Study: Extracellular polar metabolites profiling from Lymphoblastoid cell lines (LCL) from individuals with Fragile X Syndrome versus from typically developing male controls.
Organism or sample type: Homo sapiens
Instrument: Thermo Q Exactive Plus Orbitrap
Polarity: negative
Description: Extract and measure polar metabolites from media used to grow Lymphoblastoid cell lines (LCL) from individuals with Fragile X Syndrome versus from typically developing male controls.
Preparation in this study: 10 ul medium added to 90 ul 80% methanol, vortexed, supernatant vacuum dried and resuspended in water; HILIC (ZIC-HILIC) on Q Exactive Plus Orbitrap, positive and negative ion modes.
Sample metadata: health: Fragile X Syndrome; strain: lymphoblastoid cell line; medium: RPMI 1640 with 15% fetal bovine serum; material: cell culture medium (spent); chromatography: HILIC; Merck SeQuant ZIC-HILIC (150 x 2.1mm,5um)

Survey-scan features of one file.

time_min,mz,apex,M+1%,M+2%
3.15,134.060,2.8e5,-,-
3.15,135.066,1.5e5,-,-
3.15,277.976,9.5e4,8,-
3.17,158.054,1.0e5,-,-
3.17,106.043,6.6e4,-,-
3.17,219.175,6.6e4,-,-
3.17,115.920,4.5e4,-,-
3.17,186.041,4.4e4,-,-
3.20,124.014,4.7e4,-,-
3.20,452.096,6.5e4,-,-
3.22,438.027,1.3e5,28,-
3.22,356.048,9.6e4,-,-
3.22,135.038,7.8e4,-,-
3.22,241.120,7.0e4,-,-
3.22,93.044,6.4e4,-,-
3.22,178.072,6.4e4,-,-
3.22,134.054,5.9e4,-,-
3.22,137.054,5.7e4,-,-
3.22,152.082,5.7e4,-,-
3.22,113.023,4.8e4,-,-
3.22,168.077,4.4e4,-,-
3.22,168.041,4.4e4,-,-
3.24,117.020,1.9e5,-,-
3.24,135.011,1.3e5,-,-
3.24,170.046,9.4e4,-,-
3.24,144.045,9.1e4,-,-
3.24,217.073,8.9e4,-,-
3.24,170.071,7.9e4,-,-
3.24,149.054,7.8e4,-,-
3.24,187.098,7.5e4,-,-
3.24,106.036,7.5e4,-,-
3.24,121.059,7.0e4,-,-
3.24,212.057,6.6e4,-,-
3.24,112.998,5.7e4,-,-
3.24,215.068,5.4e4,-,-
3.24,174.041,5.1e4,-,-
3.24,214.109,5.1e4,-,-
3.24,186.067,5.0e4,-,-
3.24,480.995,4.6e4,15,-
3.24,74.992,4.3e4,-,-
